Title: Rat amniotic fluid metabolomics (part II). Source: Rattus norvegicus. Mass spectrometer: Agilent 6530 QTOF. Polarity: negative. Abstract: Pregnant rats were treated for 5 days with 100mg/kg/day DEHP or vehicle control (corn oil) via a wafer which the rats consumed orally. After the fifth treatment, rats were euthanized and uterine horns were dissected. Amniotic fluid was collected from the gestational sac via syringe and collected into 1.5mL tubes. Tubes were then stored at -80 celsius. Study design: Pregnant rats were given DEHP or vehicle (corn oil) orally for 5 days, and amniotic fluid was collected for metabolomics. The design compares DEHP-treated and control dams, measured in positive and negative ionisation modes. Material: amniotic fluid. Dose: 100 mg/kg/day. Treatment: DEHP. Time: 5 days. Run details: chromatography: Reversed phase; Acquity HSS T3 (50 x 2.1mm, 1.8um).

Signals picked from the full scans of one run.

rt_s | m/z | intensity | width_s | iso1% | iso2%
8 | 130.965 | 1.0e3 | 8 | - | -
24 | 378.917 | 9.6e2 | 6 | - | -
27 | 267.848 | 9.8e2 | 4 | - | -
28 | 164.835 | 4.0e3 | 3 | - | -
28 | 255.822 | 2.8e3 | 3 | - | -
28 | 205.839 | 1.9e3 | 3 | - | -
28 | 219.845 | 1.3e3 | 3 | - | -
28 | 265.853 | 1.3e3 | 3 | - | -
28 | 207.836 | 1.9e3 | 4 | - | -
28 | 356.921 | 1.4e3 | 3 | - | -
29 | 288.936 | 4.5e3 | 3 | 25 | -
29 | 390.928 | 4.4e3 | 3 | - | -
29 | 376.912 | 3.5e3 | 2 | - | -
29 | 378.909 | 2.9e3 | 2 | - | -
29 | 402.915 | 2.7e3 | 3 | - | -
29 | 456.924 | 2.3e3 | 2 | - | -
29 | 254.899 | 2.0e3 | 2 | - | -
29 | 472.921 | 1.9e3 | 3 | - | -
29 | 542.909 | 1.8e3 | 2 | - | -
29 | 377.911 | 1.7e3 | 2 | - | -
29 | 540.907 | 1.4e3 | 4 | - | -
29 | 208.960 | 1.4e3 | 3 | - | -
29 | 380.905 | 1.4e3 | 2 | - | -
29 | 217.864 | 1.3e3 | 3 | - | -
29 | 403.917 | 1.3e3 | 2 | - | -
29 | 418.895 | 1.1e3 | 2 | - | -
29 | 470.904 | 1.0e3 | 4 | - | -
29 | 500.918 | 4.8e3 | 4 | - | -
29 | 246.960 | 4.0e3 | 3 | - | -
29 | 454.928 | 3.8e3 | 5 | - | -
29 | 265.927 | 2.7e3 | 2 | - | -
29 | 501.921 | 2.7e3 | 3 | - | -
29 | 244.964 | 2.6e3 | 3 | - | -
29 | 426.932 | 2.4e3 | 3 | - | -
29 | 215.868 | 1.9e3 | 3 | - | -
29 | 391.924 | 1.8e3 | 2 | - | -
29 | 330.918 | 1.4e3 | 3 | - | -
29 | 427.932 | 1.3e3 | 2 | - | -
30 | 487.040 | 3.7e3 | 2 | - | -
30 | 216.937 | 3.3e3 | 4 | - | -
30 | 218.935 | 2.0e3 | 3 | - | -
30 | 524.914 | 1.4e3 | 3 | - | -
30 | 523.915 | 1.0e3 | 2 | - | -
30 | 410.933 | 3.0e3 | 2 | - | -
30 | 313.049 | 2.8e3 | 3 | - | -
30 | 284.925 | 2.1e3 | 2 | - | -
31 | 563.142 | 4.8e3 | 4 | - | -
31 | 631.128 | 3.3e3 | 3 | - | -
31 | 568.904 | 3.1e3 | 3 | - | -
31 | 601.018 | 2.5e3 | 3 | - | -
31 | 736.992 | 2.4e3 | 2 | - | -
31 | 533.027 | 2.3e3 | 3 | - | -
31 | 497.153 | 1.6e3 | 3 | - | -
31 | 378.916 | 1.6e3 | 2 | - | -
31 | 413.149 | 1.3e3 | 3 | - | -
31 | 857.085 | 5.0e3 | 2 | - | -
31 | 585.136 | 5.0e3 | 3 | - | -
31 | 770.869 | 4.9e3 | 2 | - | -
31 | 636.982 | 4.0e3 | 2 | - | -
31 | 539.008 | 3.5e3 | 2 | - | -
31 | 623.017 | 1.9e3 | 3 | - | -
31 | 582.878 | 1.7e3 | 2 | - | -
31 | 650.865 | 1.4e3 | 2 | - | -
31 | 514.891 | 1.2e3 | 3 | - | -
32 | 403.033 | 4.0e3 | 2 | - | -
32 | 335.045 | 3.9e3 | 3 | - | -
32 | 606.996 | 3.7e3 | 2 | - | -
32 | 267.057 | 2.9e3 | 3 | - | -
32 | 433.021 | 2.2e3 | 2 | - | -
32 | 501.009 | 2.0e3 | 2 | - | -
32 | 758.981 | 1.9e3 | 3 | - | -
32 | 746.952 | 3.3e3 | 2 | - | -
33 | 352.911 | 3.8e3 | 5 | - | -
33 | 598.709 | 5.0e3 | 2 | - | -
33 | 470.766 | 4.9e3 | 3 | - | -
33 | 162.912 | 4.8e3 | 3 | - | -
33 | 474.760 | 4.3e3 | 3 | - | -
33 | 402.778 | 4.2e3 | 3 | - | -
33 | 532.718 | 3.9e3 | 3 | - | -
33 | 416.802 | 3.6e3 | 2 | - | -
33 | 658.661 | 3.3e3 | 3 | - | -
33 | 375.139 | 3.3e3 | 4 | - | -
33 | 488.743 | 2.1e3 | 2 | - | -
34 | 328.757 | 4.8e3 | 2 | - | -
34 | 212.838 | 4.6e3 | 2 | - | -
34 | 570.622 | 4.5e3 | 2 | - | -
34 | 154.881 | 4.0e3 | 2 | - | -
34 | 131.082 | 3.4e3 | 4 | - | -
34 | 324.763 | 2.7e3 | 2 | - | -
34 | 392.751 | 2.7e3 | 2 | - | -
34 | 514.659 | 2.4e3 | 2 | - | -
34 | 284.778 | 2.4e3 | 2 | - | -
34 | 330.754 | 2.1e3 | 2 | - | -
34 | 574.611 | 2.0e3 | 2 | - | -
34 | 502.633 | 1.9e3 | 2 | - | -
34 | 636.610 | 1.9e3 | 2 | - | -
34 | 500.637 | 1.7e3 | 2 | - | -
34 | 398.741 | 1.5e3 | 2 | - | -
35 | 955.979 | 1.8e3 | 2 | - | -
38 | 156.881 | 1.2e3 | 3 | - | -
39 | 180.060 | 5.0e3 | 3 | - | -
39 | 369.119 | 4.8e3 | 2 | - | -
39 | 367.137 | 3.5e3 | 2 | - | -
39 | 114.055 | 3.5e3 | 3 | - | -
39 | 479.122 | 3.2e3 | 3 | - | -
39 | 103.005 | 2.2e3 | 3 | - | -
39 | 149.157 | 2.2e3 | 2 | - | -
39 | 562.592 | 1.9e3 | 4 | - | -
39 | 469.047 | 1.8e3 | 2 | - | -
39 | 332.068 | 1.6e3 | 3 | - | -
39 | 655.068 | 1.4e3 | 3 | - | -
39 | 99.009 | 1.4e3 | 2 | - | -
39 | 701.193 | 1.2e3 | 2 | - | -
39 | 292.074 | 1.1e3 | 3 | - | -
39 | 346.060 | 4.2e3 | 3 | - | -
39 | 162.978 | 3.8e3 | 3 | - | -
39 | 324.095 | 3.4e3 | 3 | - | -
39 | 632.211 | 3.0e3 | 3 | - | -
39 | 204.004 | 2.9e3 | 2 | - | -
39 | 599.101 | 2.7e3 | 2 | - | -
39 | 295.054 | 2.5e3 | 3 | - | -
39 | 211.076 | 2.3e3 | 4 | - | -
39 | 207.004 | 2.0e3 | 3 | - | -
39 | 187.110 | 2.0e3 | 3 | - | -
39 | 71.015 | 1.9e3 | 2 | - | -
39 | 382.724 | 1.8e3 | 4 | - | -
39 | 504.635 | 1.8e3 | 3 | - | -
39 | 169.023 | 1.8e3 | 3 | - | -
39 | 297.025 | 1.7e3 | 3 | - | -
39 | 164.976 | 1.5e3 | 3 | - | -
39 | 690.167 | 1.5e3 | 3 | - | -
39 | 160.062 | 1.4e3 | 3 | - | -
39 | 220.873 | 1.1e3 | 3 | - | -
39 | 628.060 | 1.0e3 | 3 | - | -
40 | 126.021 | 4.9e3 | 3 | - | -
40 | 365.121 | 3.3e3 | 3 | - | -
40 | 302.013 | 3.2e3 | 4 | - | -
40 | 226.994 | 3.1e3 | 3 | - | -
40 | 176.995 | 2.5e3 | 4 | - | -
40 | 205.071 | 1.7e3 | 3 | - | -
40 | 136.886 | 1.6e3 | 6 | - | -
40 | 606.079 | 1.6e3 | 3 | - | -
40 | 128.037 | 1.6e3 | 3 | - | -
40 | 142.995 | 4.9e3 | 3 | - | -
40 | 116.036 | 4.9e3 | 4 | - | -
40 | 386.717 | 4.4e3 | 4 | - | -
40 | 444.676 | 4.0e3 | 4 | - | -
40 | 442.680 | 3.0e3 | 4 | - | -
40 | 80.918 | 2.9e3 | 3 | - | -
40 | 260.887 | 2.7e3 | 3 | - | -
40 | 122.986 | 2.6e3 | 3 | - | -
40 | 78.920 | 2.2e3 | 5 | - | -
40 | 124.993 | 2.0e3 | 5 | - | -
40 | 286.775 | 1.9e3 | 4 | - | -
40 | 204.086 | 1.5e3 | 4 | - | -
40 | 342.737 | 1.4e3 | 3 | - | -
40 | 108.904 | 1.4e3 | 2 | - | -
41 | 329.921 | 2.7e3 | 5 | - | -
41 | 110.900 | 1.4e3 | 3 | - | -
42 | 271.961 | 4.3e3 | 5 | - | -
42 | 193.816 | 4.3e3 | 7 | - | -
42 | 359.030 | 4.1e3 | 3 | - | -
42 | 404.026 | 3.5e3 | 3 | - | -
42 | 381.006 | 2.9e3 | 5 | - | -
42 | 426.010 | 1.8e3 | 4 | - | -
42 | 194.026 | 1.3e3 | 4 | - | -
42 | 844.867 | 1.1e3 | 2 | - | -
43 | 564.911 | 5.0e3 | 3 | - | -
43 | 508.948 | 4.3e3 | 4 | - | -
43 | 390.877 | 3.3e3 | 5 | - | -
43 | 446.833 | 2.7e3 | 4 | - | -
43 | 468.815 | 2.6e3 | 5 | - | -
43 | 286.931 | 2.5e3 | 5 | - | -
43 | 192.144 | 2.2e3 | 4 | - | -
43 | 444.837 | 2.1e3 | 5 | - | -
43 | 526.775 | 1.8e3 | 4 | - | -
43 | 350.902 | 1.8e3 | 4 | - | -
43 | 448.831 | 1.5e3 | 3 | - | -
43 | 584.735 | 1.1e3 | 3 | - | -
43 | 185.014 | 1.0e3 | 12 | - | -
43 | 377.084 | 1.7e3 | 3 | - | -
43 | 474.031 | 1.6e3 | 3 | - | -
43 | 528.776 | 1.3e3 | 2 | - | -
43 | 524.778 | 1.2e3 | 4 | - | -
44 | 134.890 | 1.7e3 | 5 | - | -
44 | 270.798 | 4.0e3 | 4 | - | -
44 | 282.009 | 3.5e3 | 4 | - | -
44 | 184.019 | 2.8e3 | 4 | - | -
44 | 161.045 | 2.5e3 | 11 | - | -
44 | 384.716 | 1.8e3 | 4 | - | -
44 | 151.004 | 1.5e3 | 3 | - | -
44 | 354.929 | 1.3e3 | 3 | - | -
44 | 163.021 | 1.2e3 | 7 | - | -
45 | 225.060 | 4.0e3 | 4 | - | -
45 | 160.840 | 3.9e3 | 5 | - | -
45 | 161.042 | 2.1e3 | 7 | - | -
45 | 205.838 | 1.9e3 | 3 | - | -
45 | 234.859 | 1.7e3 | 4 | - | -
45 | 207.835 | 1.7e3 | 2 | - | -
45 | 220.868 | 1.5e3 | 3 | - | -
45 | 164.834 | 1.3e3 | 7 | - | -
45 | 294.814 | 1.2e3 | 3 | - | -
45 | 236.856 | 1.1e3 | 5 | - | -
45 | 218.872 | 1.1e3 | 2 | - | -
45 | 206.001 | 3.8e3 | 3 | - | -
45 | 102.957 | 1.6e3 | 2 | - | -
45 | 160.959 | 1.5e3 | 4 | - | -
45 | 156.915 | 1.3e3 | 3 | - | -
45 | 88.983 | 1.2e3 | 3 | - | -
45 | 218.919 | 9.6e2 | 3 | - | -
46 | 194.986 | 1.5e3 | 6 | - | -
46 | 125.872 | 1.1e3 | 4 | - | -
46 | 225.969 | 1.1e3 | 3 | - | -
46 | 380.011 | 9.9e2 | 3 | - | -
46 | 215.886 | 3.9e3 | 3 | - | -
46 | 223.974 | 2.9e3 | 3 | - | -
46 | 266.926 | 2.1e3 | 3 | - | -
46 | 122.024 | 2.1e3 | 4 | - | -
46 | 207.050 | 1.7e3 | 10 | - | -
46 | 283.063 | 1.7e3 | 3 | - | -
46 | 293.056 | 1.1e3 | 5 | - | -
46 | 71.014 | 9.2e2 | 7 | - | -
47 | 316.955 | 4.0e3 | 3 | - | -
47 | 103.003 | 2.8e3 | 4 | - | -
47 | 143.032 | 1.9e3 | 3 | - | -
47 | 293.050 | 1.3e3 | 7 | - | -
47 | 120.037 | 1.1e3 | 12 | - | -
47 | 224.972 | 9.1e2 | 2 | - | -
47 | 303.032 | 5.1e3 | 4 | - | -
47 | 260.993 | 4.9e3 | 5 | - | -
47 | 328.106 | 4.4e3 | 3 | - | -
47 | 267.071 | 3.9e3 | 3 | - | -
47 | 371.010 | 3.7e3 | 5 | - | -
47 | 320.983 | 2.8e3 | 3 | - | -
47 | 318.954 | 2.6e3 | 4 | - | -
47 | 245.027 | 2.6e3 | 3 | - | -
47 | 285.082 | 2.1e3 | 3 | - | -
47 | 134.040 | 2.0e3 | 8 | - | -
47 | 311.035 | 1.6e3 | 4 | - | -
47 | 438.992 | 1.4e3 | 5 | - | -
47 | 364.996 | 1.2e3 | 2 | - | -
47 | 275.052 | 1.1e3 | 6 | - | -
47 | 329.104 | 9.9e2 | 3 | - | -
47 | 170.020 | 9.7e2 | 4 | - | -
48 | 381.035 | 2.5e3 | 3 | - | -
48 | 253.092 | 2.1e3 | 4 | - | -
48 | 231.048 | 2.0e3 | 10 | - | -
48 | 425.063 | 2.0e3 | 4 | - | -
48 | 331.079 | 2.0e3 | 2 | - | -
48 | 375.018 | 1.7e3 | 3 | - | -
48 | 419.046 | 1.1e3 | 4 | - | -
48 | 324.025 | 1.1e3 | 4 | - | -
49 | 254.981 | 2.9e3 | 7 | - | -
49 | 350.108 | 2.6e3 | 5 | - | -
49 | 410.022 | 2.2e3 | 4 | - | -
49 | 444.996 | 2.1e3 | 3 | - | -
49 | 365.994 | 1.7e3 | 4 | - | -
49 | 464.073 | 1.4e3 | 3 | - | -
49 | 420.049 | 1.4e3 | 6 | - | -
49 | 381.986 | 1.4e3 | 2 | - | -
49 | 310.109 | 1.3e3 | 5 | - | -
49 | 251.077 | 1.1e3 | 5 | - | -
49 | 673.232 | 9.9e2 | 6 | - | -
49 | 414.036 | 9.5e2 | 8 | - | -
49 | 284.038 | 9.4e2 | 4 | - | -
49 | 300.008 | 2.8e3 | 5 | - | -
49 | 196.026 | 2.5e3 | 4 | - | -
49 | 449.029 | 2.1e3 | 3 | - | -
49 | 359.999 | 2.1e3 | 3 | - | -
49 | 306.031 | 1.8e3 | 3 | - | -
49 | 204.020 | 1.6e3 | 6 | - | -
49 | 69.034 | 1.6e3 | 4 | - | -
49 | 421.987 | 1.4e3 | 5 | - | -
49 | 385.055 | 1.3e3 | 3 | - | -
49 | 451.030 | 1.2e3 | 4 | - | -
49 | 542.087 | 1.1e3 | 3 | - | -
49 | 572.018 | 1.1e3 | 3 | - | -
49 | 85.029 | 1.0e3 | 7 | - | -
49 | 363.025 | 9.9e2 | 3 | - | -
50 | 113.022 | 5.0e3 | 3 | 11 | -
50 | 216.044 | 3.3e3 | 3 | - | -
50 | 126.017 | 2.8e3 | 7 | - | -
50 | 347.052 | 2.7e3 | 4 | - | -
50 | 546.002 | 2.3e3 | 3 | - | -
50 | 286.056 | 2.3e3 | 6 | - | -
50 | 420.995 | 2.2e3 | 3 | - | -
50 | 174.009 | 1.9e3 | 3 | - | -
50 | 548.000 | 1.7e3 | 3 | - | -
50 | 452.935 | 1.7e3 | 5 | - | -
50 | 405.015 | 1.6e3 | 4 | - | -
50 | 297.071 | 1.5e3 | 3 | - | -
50 | 478.956 | 1.4e3 | 3 | - | -
50 | 456.960 | 1.2e3 | 4 | - | -
50 | 292.872 | 1.0e3 | 2 | - | -
50 | 605.957 | 1.0e3 | 3 | - | -
50 | 395.976 | 9.6e2 | 7 | - | -
50 | 572.183 | 9.5e2 | 5 | - | -
50 | 371.119 | 9.2e2 | 3 | - | -
50 | 396.976 | 3.7e3 | 4 | - | -
50 | 301.912 | 1.6e3 | 7 | - | -
50 | 307.942 | 1.4e3 | 8 | - | -
50 | 221.073 | 1.3e3 | 4 | - | -
50 | 291.991 | 1.1e3 | 5 | - | -
50 | 343.043 | 1.0e3 | 9 | - | -
50 | 512.896 | 9.4e2 | 2 | - | -
51 | 245.950 | 3.5e3 | 4 | - | -
51 | 68.996 | 3.4e3 | 6 | - | -
51 | 341.040 | 3.0e3 | 5 | - | -
51 | 305.941 | 2.8e3 | 6 | - | -
51 | 277.070 | 1.6e3 | 11 | - | -
51 | 330.996 | 1.3e3 | 4 | - | -
51 | 246.059 | 9.9e2 | 7 | - | -
51 | 368.116 | 9.2e2 | 3 | - | -
51 | 389.054 | 2.9e3 | 5 | - | -
51 | 199.030 | 2.0e3 | 4 | - | -
51 | 331.093 | 1.9e3 | 7 | - | -
51 | 115.012 | 1.5e3 | 4 | - | -
51 | 447.014 | 1.3e3 | 4 | - | -
52 | 381.028 | 1.1e3 | 3 | - | -
52 | 234.858 | 1.1e3 | 5 | - | -
52 | 197.025 | 9.8e2 | 7 | - | -
52 | 275.056 | 9.6e2 | 5 | - | -
52 | 212.875 | 9.5e2 | 4 | - | -
52 | 154.918 | 3.4e3 | 8 | - | -
52 | 229.047 | 3.3e3 | 4 | - | -
52 | 374.117 | 2.8e3 | 7 | - | -
52 | 165.038 | 2.2e3 | 5 | - | -
52 | 204.947 | 2.0e3 | 7 | - | -
52 | 206.940 | 1.6e3 | 8 | - | -
52 | 88.041 | 1.5e3 | 5 | - | -
52 | 174.033 | 1.5e3 | 3 | - | -
52 | 134.865 | 1.3e3 | 11 | - | -
52 | 177.041 | 1.2e3 | 5 | - | -
52 | 132.867 | 1.2e3 | 14 | - | -
52 | 215.162 | 1.1e3 | 6 | - | -
52 | 290.081 | 1.0e3 | 2 | - | -
53 | 320.062 | 4.4e3 | 6 | - | -
53 | 116.034 | 3.8e3 | 6 | - | -
53 | 146.079 | 3.7e3 | 3 | - | -
53 | 202.973 | 2.2e3 | 5 | - | -
53 | 152.882 | 1.1e3 | 6 | - | -
53 | 356.099 | 1.0e3 | 5 | - | -
53 | 443.103 | 9.5e2 | 5 | - | -
53 | 177.036 | 9.4e2 | 7 | - | -
53 | 344.007 | 9.1e2 | 3 | - | -
53 | 248.049 | 2.7e3 | 4 | - | -
53 | 248.978 | 2.0e3 | 2 | - | -
53 | 184.020 | 1.8e3 | 6 | - | -
53 | 479.117 | 1.8e3 | 6 | - | -
53 | 328.104 | 1.7e3 | 5 | - | -
53 | 205.069 | 1.7e3 | 4 | - | -
53 | 379.099 | 1.7e3 | 7 | - | -
53 | 318.020 | 1.5e3 | 6 | - | -
53 | 192.989 | 1.4e3 | 5 | - | -
53 | 213.005 | 1.1e3 | 8 | - | -
53 | 377.085 | 1.0e3 | 5 | - | -
53 | 400.003 | 9.6e2 | 6 | - | -
54 | 206.003 | 2.3e3 | 6 | - | -
54 | 282.047 | 1.7e3 | 6 | - | -
54 | 224.976 | 1.3e3 | 3 | - | -
54 | 306.013 | 1.3e3 | 4 | - | -
54 | 321.058 | 1.1e3 | 4 | - | -
54 | 413.902 | 9.9e2 | 3 | - | -
54 | 408.000 | 9.5e2 | 6 | - | -
54 | 558.064 | 9.3e2 | 8 | - | -
54 | 173.101 | 9.2e2 | 4 | - | -
54 | 137.032 | 9.2e2 | 5 | - | -
54 | 163.060 | 2.6e3 | 5 | - | -
54 | 404.016 | 2.2e3 | 6 | - | -
54 | 357.974 | 1.7e3 | 4 | - | -
54 | 159.029 | 1.6e3 | 6 | - | -
54 | 164.948 | 1.1e3 | 5 | - | -
55 | 111.017 | 4.5e3 | 11 | - | -
55 | 352.045 | 1.7e3 | 4 | - | -
55 | 335.108 | 1.4e3 | 5 | - | -
55 | 289.066 | 1.3e3 | 6 | - | -
55 | 458.062 | 1.2e3 | 4 | - | -
55 | 418.024 | 1.2e3 | 5 | - | -
55 | 247.049 | 1.1e3 | 4 | - | -
55 | 266.934 | 1.1e3 | 5 | - | -
55 | 96.961 | 3.5e3 | 13 | - | -
55 | 295.984 | 2.7e3 | 6 | - | -
55 | 207.048 | 1.3e3 | 4 | - | -
55 | 261.064 | 1.1e3 | 3 | - | -
55 | 462.052 | 9.9e2 | 3 | - | -
55 | 495.134 | 9.8e2 | 3 | - | -
56 | 260.994 | 2.3e3 | 4 | - | -
56 | 71.015 | 2.3e3 | 2 | - | -
56 | 264.057 | 2.1e3 | 4 | - | -
56 | 316.110 | 1.9e3 | 4 | - | -
56 | 441.080 | 3.3e3 | 3 | - | -
56 | 185.012 | 1.7e3 | 3 | - | -
56 | 375.023 | 1.5e3 | 3 | - | -
56 | 230.952 | 9.6e2 | 3 | - | -
56 | 399.086 | 9.3e2 | 3 | - | -
58 | 215.999 | 5.0e3 | 2 | - | -
58 | 220.970 | 4.2e3 | 2 | - | -
58 | 118.997 | 3.9e3 | 4 | - | -
58 | 268.984 | 3.9e3 | 2 | - | -
58 | 145.019 | 3.6e3 | 2 | - | -
